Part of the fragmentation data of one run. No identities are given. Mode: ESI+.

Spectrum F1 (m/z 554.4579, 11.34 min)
123.1188 (2), 146.1212 (2), 226.9541 (4), 262.2444 (2), 351.0033 (2), 420.8845 (2), 441.2188 (2), 497.2811 (18), 498.2841 (4), 508.5505 (2), 509.4229 (2), 534.4745 (2), 543.8896 (2), 551.3804 (4), 551.5055 (2), 551.5986 (2), 551.6359 (3), 552.3932 (3), 552.5249 (2), 552.6029 (3), 552.7024 (2), 554.4540 (100)

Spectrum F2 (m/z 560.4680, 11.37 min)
163.0708 (7), 177.0763 (9), 220.0966 (6), 252.8754 (7), 257.2268 (7), 300.7394 (10), 331.8437 (7), 355.2809 (7), 417.3886 (7), 419.3223 (7), 467.3380 (8), 489.3937 (7), 502.3929 (6), 552.3356 (6), 557.4404 (5), 558.4144 (13), 558.4859 (10), 558.5633 (5), 560.4614 (100)

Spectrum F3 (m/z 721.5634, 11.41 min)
158.9649 (17), 226.9517 (29), 321.0276 (7), 325.8635 (7), 345.2428 (8), 362.9243 (12), 420.8782 (9), 423.2076 (7), 447.9118 (25), 514.6866 (7), 533.2786 (8), 634.8774 (7), 651.4685 (8), 685.4360 (30), 717.5522 (8), 717.6031 (9), 718.6067 (16), 718.8099 (8), 719.2713 (29), 719.4846 (7), 719.5331 (12), 721.5553 (100)

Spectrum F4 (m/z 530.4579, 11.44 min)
90.9823 (2), 99.0789 (2), 156.8711 (2), 158.9628 (4), 226.9509 (9), 262.2406 (1), 262.2728 (2), 275.2252 (1), 277.1470 (2), 294.9371 (2), 316.7946 (2), 402.7952 (2), 404.9911 (2), 471.4004 (2), 496.7971 (2), 514.4738 (2), 515.4185 (2), 526.8178 (2), 528.4232 (3), 528.5429 (2), 528.6193 (2), 530.4551 (100)

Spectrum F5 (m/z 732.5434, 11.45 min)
158.9657 (26), 201.0396 (18), 226.9513 (100), 258.1345 (20), 347.2614 (18), 350.3727 (17), 362.9321 (30), 376.3184 (22), 419.7019 (19), 430.9202 (47), 494.5646 (40), 495.5688 (24), 498.9066 (22), 533.4119 (19), 613.0283 (18), 662.5389 (17), 663.4645 (20), 666.4227 (22), 702.8815 (18), 729.5181 (22), 730.5358 (30), 732.5367 (55)

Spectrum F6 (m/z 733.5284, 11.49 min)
158.9662 (11), 189.0423 (7), 223.0896 (6), 226.9476 (29), 228.9603 (6), 229.1109 (7), 247.2113 (8), 252.8793 (6), 265.9575 (6), 266.2692 (7), 271.1532 (6), 362.9261 (6), 430.9154 (23), 493.4235 (6), 493.5517 (6), 494.5681 (24), 495.5702 (8), 602.4413 (7), 624.9384 (6), 715.6710 (6), 731.5392 (9), 733.5223 (100)

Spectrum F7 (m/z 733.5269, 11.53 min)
226.9513 (6), 268.3080 (1), 294.9387 (1), 356.1887 (2), 362.7773 (1), 362.9286 (6), 397.2767 (1), 430.9120 (10), 475.3613 (1), 494.5636 (5), 495.5589 (1), 526.6152 (1), 566.8851 (2), 649.4668 (2), 702.8732 (1), 729.5967 (2), 729.7606 (1), 730.5992 (2), 731.0139 (1), 731.5555 (2), 731.9900 (1), 733.5214 (100)

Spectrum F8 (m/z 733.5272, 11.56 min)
136.0907 (2), 158.9633 (3), 173.0891 (2), 226.9505 (10), 280.1333 (2), 294.9367 (2), 362.9267 (3), 430.9128 (10), 432.9264 (2), 455.2831 (2), 469.3083 (2), 494.5681 (8), 495.5716 (3), 496.5789 (3), 498.8998 (2), 507.3522 (2), 566.8873 (4), 609.4202 (2), 702.8495 (2), 731.4829 (3), 731.5463 (2), 733.5212 (100)

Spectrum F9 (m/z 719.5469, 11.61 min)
107.0815 (9), 142.9409 (10), 151.0701 (8), 156.0694 (9), 226.9493 (24), 235.1295 (9), 280.8971 (8), 295.1127 (8), 322.9849 (8), 349.1108 (9), 359.2501 (8), 446.8972 (8), 472.4164 (8), 494.5644 (8), 617.3922 (10), 647.5071 (8), 716.2606 (8), 717.2783 (9), 717.4809 (14), 717.5994 (16), 717.7876 (8), 719.5416 (100)

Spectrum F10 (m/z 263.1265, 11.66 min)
199.0556 (4), 215.8422 (3), 232.1028 (4), 238.8708 (3), 242.8664 (2), 253.1006 (3), 261.1307 (41), 261.1847 (5), 263.1246 (100)

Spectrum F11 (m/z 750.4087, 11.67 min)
165.0493 (9), 199.1286 (19), 279.1787 (11), 289.1259 (11), 295.2086 (9), 492.3712 (9), 494.5677 (16), 496.5800 (9), 508.5735 (16), 577.3917 (10), 653.6910 (8), 693.3499 (13), 709.3787 (100), 710.3902 (43), 711.3776 (33), 712.3801 (23), 746.5715 (10), 746.8364 (13), 747.5543 (16), 747.8528 (9), 748.5421 (8), 748.8521 (17)

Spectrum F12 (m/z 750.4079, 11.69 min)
195.1327 (8), 251.1193 (7), 272.1962 (7), 315.0544 (10), 494.5675 (28), 495.5630 (11), 500.9274 (10), 694.3578 (12), 694.8509 (8), 709.3801 (100), 710.3843 (33), 711.3785 (76), 712.3772 (30), 745.6022 (11), 746.5353 (9), 746.8443 (22), 747.5276 (17), 747.5778 (12), 747.8519 (21), 748.5473 (12), 748.6310 (8), 750.4068 (13)

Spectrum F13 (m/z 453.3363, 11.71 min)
173.0789 (5), 177.1268 (5), 186.9571 (5), 187.0365 (71), 188.0401 (6), 190.0971 (6), 205.0531 (5), 385.2990 (6), 436.4987 (6), 453.3324 (100)

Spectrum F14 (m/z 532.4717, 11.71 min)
100.0740 (6), 226.9526 (6), 227.9642 (5), 253.1058 (6), 261.2360 (5), 262.2535 (5), 263.1632 (5), 284.2874 (14), 297.2296 (6), 301.2163 (6), 353.1204 (8), 360.3451 (7), 398.3562 (9), 430.9032 (5), 487.4898 (5), 493.0425 (5), 516.4829 (10), 529.5075 (6), 530.3735 (4), 530.4470 (10), 530.5309 (32), 532.4683 (100)

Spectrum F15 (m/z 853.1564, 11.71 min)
142.9374 (26), 294.9316 (8), 315.8672 (8), 513.3422 (8), 544.3389 (8), 631.3272 (9), 641.4290 (8), 665.2879 (12), 705.2320 (16), 738.2234 (8), 739.2289 (14), 742.2131 (10), 775.1600 (10), 813.1675 (15), 815.1712 (14), 849.1564 (27), 850.1586 (32), 850.5977 (9), 850.6787 (8), 851.1501 (100), 851.6432 (14), 853.1446 (32)

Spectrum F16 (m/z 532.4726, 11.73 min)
128.1418 (6), 158.9659 (6), 191.1051 (5), 226.9540 (9), 253.0968 (4), 284.2922 (10), 284.3328 (6), 288.8071 (4), 297.1363 (4), 398.3593 (7), 399.3506 (7), 451.8031 (4), 466.4947 (5), 468.0694 (5), 470.8061 (5), 479.2622 (4), 492.8425 (5), 529.3693 (4), 529.4926 (4), 530.4431 (8), 530.5264 (50), 532.4669 (100)

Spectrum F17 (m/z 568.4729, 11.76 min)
122.1002 (9), 140.1443 (8), 226.9498 (28), 227.9579 (8), 235.1354 (8), 261.2421 (8), 362.9237 (14), 364.9269 (11), 430.9088 (16), 500.9888 (8), 510.5495 (8), 517.5015 (8), 526.3058 (11), 529.4795 (17), 544.4142 (8), 547.4835 (22), 549.5375 (8), 565.5276 (8), 565.6195 (11), 566.5891 (13), 566.6245 (9), 568.4713 (100)

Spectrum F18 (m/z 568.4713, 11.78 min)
109.1030 (9), 121.1037 (7), 158.9667 (7), 165.0489 (10), 215.1288 (7), 226.9499 (29), 228.7818 (7), 254.2843 (6), 268.3051 (6), 294.9294 (9), 355.2769 (7), 362.9294 (20), 430.9190 (11), 432.9043 (7), 455.3213 (7), 529.4837 (8), 547.4949 (5), 565.4203 (6), 566.3909 (9), 566.5419 (4), 566.6140 (6), 568.4688 (100)

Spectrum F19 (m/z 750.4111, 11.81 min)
495.5674 (2), 521.2238 (2), 653.3058 (2), 654.3221 (2), 655.3068 (2), 693.3448 (3), 694.3613 (2), 695.3486 (2), 696.3524 (2), 699.1057 (2), 708.7585 (1), 709.3780 (100), 710.3829 (45), 711.3792 (56), 712.3801 (19), 713.3861 (3), 714.3215 (2), 746.5796 (2), 746.8390 (3), 747.5536 (3), 747.8456 (2), 750.4103 (4)

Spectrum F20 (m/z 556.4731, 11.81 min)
107.0423 (4), 143.0931 (4), 207.0929 (4), 226.9494 (4), 257.1790 (4), 297.3493 (5), 299.2709 (4), 310.8709 (6), 326.2694 (5), 354.9097 (4), 418.7962 (4), 443.4617 (5), 457.2603 (4), 508.5385 (11), 509.5437 (4), 534.4694 (4), 535.4904 (4), 553.3794 (3), 553.6208 (7), 554.3687 (4), 554.4802 (4), 556.4691 (100)

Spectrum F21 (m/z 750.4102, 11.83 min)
351.0803 (1), 442.2781 (1), 494.5601 (4), 501.3784 (1), 631.4284 (1), 632.4196 (1), 653.3145 (3), 654.3176 (1), 693.3496 (4), 694.3527 (2), 695.3518 (4), 696.3478 (2), 709.3815 (100), 710.3856 (43), 711.3812 (54), 712.3817 (19), 713.3814 (6), 746.8416 (1), 747.5465 (1), 747.8521 (2), 748.5403 (1), 750.4099 (1)

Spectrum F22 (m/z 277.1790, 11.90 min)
169.9693 (4), 171.9650 (3), 201.0995 (3), 236.0540 (5), 254.0595 (9), 255.0603 (4), 256.0617 (6), 275.0703 (4), 275.1189 (3), 275.1592 (5), 275.2332 (4), 277.1784 (100)

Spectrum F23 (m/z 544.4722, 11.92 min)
189.1685 (3), 226.9562 (3), 258.9385 (3), 259.1339 (3), 260.2308 (4), 321.2962 (3), 330.3422 (3), 363.2195 (3), 439.2487 (3), 448.8446 (3), 459.4098 (3), 487.4428 (3), 540.8494 (4), 541.4513 (3), 541.8497 (4), 542.3409 (3), 542.4494 (3), 544.4685 (100)

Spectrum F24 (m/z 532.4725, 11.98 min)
158.9621 (3), 195.2382 (3), 226.9482 (5), 242.9236 (3), 284.2944 (8), 284.3335 (4), 307.3057 (3), 396.7744 (3), 416.8283 (3), 434.7209 (3), 466.4829 (3), 475.3499 (3), 489.7996 (3), 498.4711 (3), 512.7697 (3), 516.4819 (3), 528.7201 (3), 529.4078 (3), 529.5577 (3), 529.8190 (4), 530.5280 (75), 532.4683 (100)

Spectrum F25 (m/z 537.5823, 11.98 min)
155.0269 (13), 200.1973 (10), 226.9556 (12), 228.2294 (12), 252.2716 (11), 284.2946 (24), 302.3020 (9), 311.3171 (9), 340.7094 (11), 368.1357 (11), 404.9192 (9), 438.5113 (9), 441.3122 (11), 478.2007 (10), 492.5590 (9), 520.5100 (13), 522.6054 (10), 533.4766 (11), 534.5390 (11), 535.3128 (9), 535.4777 (14), 537.5788 (100)

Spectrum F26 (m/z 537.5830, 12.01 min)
146.1186 (7), 257.2784 (7), 270.3171 (8), 282.3102 (11), 284.2967 (23), 285.2928 (5), 326.3435 (5), 340.3459 (6), 367.1399 (8), 442.8047 (7), 489.7867 (7), 492.5544 (6), 509.5570 (7), 534.4319 (5), 534.4697 (14), 534.5645 (8), 535.4540 (7), 535.5982 (7), 537.5779 (100)

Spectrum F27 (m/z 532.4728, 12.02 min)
226.9521 (4), 248.2443 (6), 254.1398 (6), 260.2455 (7), 284.2978 (16), 323.1813 (5), 326.8988 (5), 354.3737 (5), 362.9335 (5), 517.0866 (5), 518.4815 (5), 529.4021 (7), 530.5264 (100), 530.6042 (5), 532.4680 (84)

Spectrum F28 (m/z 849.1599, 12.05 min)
142.9368 (40), 160.9025 (8), 565.3320 (10), 639.2877 (7), 666.2767 (9), 669.2768 (8), 701.2616 (7), 704.2655 (10), 773.2045 (10), 774.2043 (9), 775.2157 (13), 778.1870 (8), 809.1934 (10), 811.1802 (34), 812.1815 (8), 813.1714 (11), 814.1841 (10), 815.1711 (21), 845.1432 (13), 846.1575 (9), 847.1551 (55), 849.1521 (100)

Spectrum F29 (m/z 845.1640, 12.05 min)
131.0831 (18), 142.9396 (100), 523.3364 (18), 565.3411 (19), 631.3414 (18), 665.2640 (33), 667.2698 (19), 673.2667 (20), 675.2570 (17), 737.2447 (18), 775.1750 (17), 775.2141 (16), 776.2146 (19), 803.2185 (18), 809.1901 (58), 811.1797 (84), 812.1849 (28), 813.1724 (29), 814.1818 (20), 825.1814 (16), 841.1730 (20), 845.1610 (84)

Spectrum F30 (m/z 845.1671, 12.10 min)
142.9386 (100), 144.9335 (16), 294.9421 (14), 619.2736 (13), 629.2964 (17), 630.2939 (12), 655.2686 (16), 665.2785 (16), 666.2841 (13), 667.2792 (18), 740.2261 (16), 775.2084 (11), 809.1907 (37), 810.1893 (20), 811.1811 (40), 812.1783 (29), 813.1765 (40), 814.1635 (16), 826.1934 (14), 842.6914 (18), 843.6154 (16), 845.1649 (74)

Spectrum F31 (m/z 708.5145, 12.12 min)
383.1391 (7), 439.2005 (31), 440.2016 (9), 495.2653 (72), 496.1237 (8), 496.2686 (31), 496.5804 (9), 497.2893 (7), 551.3260 (32), 552.3333 (12), 556.4734 (6), 607.3907 (21), 607.4634 (6), 608.3875 (20), 663.4539 (60), 663.5486 (9), 664.4544 (28), 665.4601 (10), 669.4584 (7), 705.4764 (13), 705.5296 (13), 708.5084 (100)

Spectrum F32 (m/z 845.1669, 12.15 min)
142.9382 (100), 182.1891 (14), 184.1756 (14), 487.3672 (17), 510.3637 (19), 563.3419 (22), 601.3132 (18), 629.3068 (24), 667.2816 (27), 702.2594 (17), 733.2143 (16), 777.2156 (16), 809.1840 (30), 810.1847 (21), 811.1933 (27), 812.1937 (16), 813.1729 (44), 814.1797 (32), 827.1691 (15), 842.6744 (21), 843.1965 (16), 845.1583 (91)

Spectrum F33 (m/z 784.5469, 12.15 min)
118.1227 (7), 122.0965 (100), 123.0927 (36), 123.9881 (9), 124.0871 (33), 125.0853 (9), 126.1337 (10), 302.1466 (10), 430.9119 (8), 495.2697 (16), 516.4634 (8), 551.3297 (18), 552.3230 (10), 566.8758 (8), 663.1906 (8), 663.4496 (17), 664.4506 (17), 685.4368 (50), 686.0545 (7), 686.4385 (35), 687.4423 (15), 782.5483 (11)

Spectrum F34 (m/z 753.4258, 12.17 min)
94.0665 (8), 340.3643 (8), 365.1938 (7), 441.2649 (9), 490.3816 (8), 521.2372 (7), 541.1816 (8), 549.1514 (9), 582.4917 (11), 663.4467 (8), 685.4341 (100), 686.4406 (37), 687.4395 (11), 694.3603 (8), 709.3745 (34), 709.9897 (8), 710.3770 (25), 711.3820 (34), 712.3700 (16), 713.3740 (8), 726.4822 (9), 751.5207 (8)

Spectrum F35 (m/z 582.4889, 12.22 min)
158.9568 (7), 208.1051 (6), 243.9449 (8), 254.2889 (6), 282.3263 (7), 317.3222 (9), 362.9145 (6), 401.7209 (7), 480.5114 (27), 481.5195 (10), 482.0115 (7), 482.5196 (7), 492.5406 (6), 507.4420 (7), 531.4733 (7), 577.6345 (6), 578.6155 (7), 579.4584 (8), 579.5159 (6), 580.5984 (6), 580.6341 (15), 582.4827 (100)

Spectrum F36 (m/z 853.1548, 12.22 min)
142.9376 (75), 189.1378 (14), 191.1327 (10), 226.9508 (14), 227.9548 (10), 337.1838 (10), 665.2836 (12), 667.2814 (13), 705.3342 (10), 739.2195 (12), 775.1924 (14), 779.2019 (13), 780.1929 (11), 813.1655 (26), 814.1836 (14), 815.1767 (34), 816.2119 (13), 849.1581 (39), 850.1593 (30), 851.1498 (100), 851.5723 (12), 853.1484 (58)

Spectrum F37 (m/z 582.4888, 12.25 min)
125.0429 (3), 167.0831 (3), 206.0918 (3), 242.9173 (3), 255.2924 (3), 282.3099 (5), 283.2035 (3), 284.3199 (3), 296.3365 (6), 328.1562 (3), 379.9370 (4), 480.5099 (12), 481.5142 (11), 482.5278 (3), 536.5704 (3), 538.5543 (3), 539.3676 (3), 561.5565 (5), 579.4591 (3), 580.3933 (3), 580.6385 (4), 582.4843 (100)

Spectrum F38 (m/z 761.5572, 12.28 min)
100.1100 (12), 159.9752 (14), 226.9494 (11), 277.1773 (9), 385.2401 (8), 389.2781 (8), 399.2805 (9), 462.8626 (9), 492.2393 (9), 557.5135 (8), 595.3835 (8), 615.5107 (8), 624.8464 (12), 628.9102 (9), 636.4294 (11), 663.4647 (10), 757.6631 (8), 758.6060 (8), 758.6538 (11), 759.6700 (15), 759.7506 (8), 761.5536 (100)

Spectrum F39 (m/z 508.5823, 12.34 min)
229.9616 (3), 231.1069 (3), 254.2837 (3), 256.2635 (9), 257.3078 (3), 270.3185 (4), 277.1512 (3), 288.2272 (3), 297.7419 (3), 306.8915 (3), 341.3535 (3), 370.3589 (3), 371.1690 (3), 471.7908 (3), 492.4696 (4), 492.5049 (4), 505.7734 (3), 506.3156 (3), 506.4287 (3), 506.5317 (8), 506.5732 (6), 508.5811 (100)

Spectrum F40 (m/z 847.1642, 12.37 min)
142.9396 (39), 226.9539 (9), 363.2304 (8), 382.2963 (8), 733.2216 (8), 739.2289 (9), 773.1897 (10), 775.2124 (11), 777.2078 (12), 809.1838 (13), 811.1797 (31), 813.1837 (28), 814.1783 (21), 815.1921 (16), 815.2712 (11), 816.1930 (9), 843.7011 (10), 844.2016 (11), 844.6573 (9), 845.1661 (69), 845.3100 (11), 847.1644 (100)

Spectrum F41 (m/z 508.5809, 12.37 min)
254.2453 (5), 256.2648 (11), 257.2723 (5), 257.3047 (4), 257.7993 (5), 264.2664 (11), 270.2886 (5), 278.2752 (5), 283.2509 (5), 302.2956 (5), 309.2141 (6), 373.1598 (5), 408.8181 (6), 411.4380 (5), 454.0795 (5), 464.5136 (8), 465.4397 (6), 494.4938 (5), 495.5036 (4), 505.5132 (5), 506.2845 (10), 508.5788 (100)

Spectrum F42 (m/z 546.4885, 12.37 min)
165.1314 (8), 238.2471 (8), 243.9395 (7), 270.3130 (6), 273.1429 (7), 315.1713 (9), 466.5098 (5), 502.4930 (13), 511.3217 (8), 543.4778 (6), 544.4022 (7), 544.4547 (10), 544.5392 (15), 546.4846 (100)

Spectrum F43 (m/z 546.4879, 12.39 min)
109.0991 (8), 161.0567 (7), 226.9586 (6), 369.3358 (7), 409.1475 (6), 464.5161 (6), 502.4842 (5), 506.5465 (8), 535.7914 (8), 539.2661 (6), 543.3578 (7), 543.3922 (4), 544.2878 (5), 544.4639 (8), 544.4966 (9), 544.5380 (18), 546.4829 (100)

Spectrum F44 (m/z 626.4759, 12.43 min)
226.9554 (6), 227.9640 (8), 254.2796 (6), 269.1570 (6), 284.8100 (6), 294.3199 (7), 298.2768 (5), 340.3550 (8), 359.0388 (6), 368.2156 (7), 403.1986 (7), 521.5863 (6), 538.3970 (5), 556.4684 (6), 558.4846 (100), 558.8235 (8), 559.0311 (6), 559.4880 (47), 560.4990 (5), 623.6190 (6), 624.6206 (9), 624.6641 (20)

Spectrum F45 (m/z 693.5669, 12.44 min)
61.9570 (7), 146.1162 (9), 199.0978 (8), 391.1925 (7), 420.8815 (7), 453.9306 (8), 488.8973 (6), 491.2369 (7), 557.4565 (7), 558.4868 (45), 559.4901 (47), 560.4877 (17), 624.5397 (7), 626.5060 (7), 689.5306 (9), 690.7773 (9), 691.4612 (21), 691.5259 (7), 691.5682 (7), 691.5862 (8), 691.7693 (7), 693.5643 (100)

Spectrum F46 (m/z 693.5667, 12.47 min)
118.1221 (8), 216.9200 (8), 226.9490 (20), 275.1434 (11), 352.8031 (9), 352.8928 (9), 362.9273 (10), 374.1488 (8), 405.2206 (8), 491.2687 (8), 522.5930 (12), 534.5809 (7), 546.5574 (8), 557.5092 (11), 558.4858 (81), 559.4899 (31), 563.9471 (8), 614.5882 (8), 660.4931 (10), 689.6461 (7), 691.4599 (11), 693.5655 (100)

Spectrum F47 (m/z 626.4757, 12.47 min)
44.9058 (7), 200.9503 (6), 226.9471 (6), 254.2867 (7), 265.9609 (7), 310.9352 (6), 311.3009 (15), 320.8575 (6), 340.3615 (11), 341.3698 (7), 345.2328 (7), 453.3337 (9), 467.5249 (8), 488.9070 (8), 493.1409 (7), 521.5765 (7), 558.4846 (100), 559.4908 (52), 560.4921 (8), 562.0770 (6), 624.4295 (8), 624.6314 (14)

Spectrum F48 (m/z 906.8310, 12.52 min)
142.9352 (23), 146.1146 (10), 158.9630 (16), 226.9523 (100), 303.2528 (12), 378.2035 (11), 430.9154 (15), 494.5760 (11), 501.2866 (10), 566.8944 (16), 568.9011 (11), 593.3823 (10), 596.3871 (11), 634.8796 (19), 635.8843 (15), 695.3638 (10), 702.8674 (19), 770.8516 (14), 839.2073 (17), 841.2081 (14), 843.1766 (13), 904.6820 (11)

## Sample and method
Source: Cyanobacteria
Mass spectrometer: maXis
Preparation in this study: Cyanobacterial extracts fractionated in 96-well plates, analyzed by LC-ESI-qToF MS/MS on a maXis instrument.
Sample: method: LC-ESI-qToF MS/MS, maXis
Title: Cyanobacteria
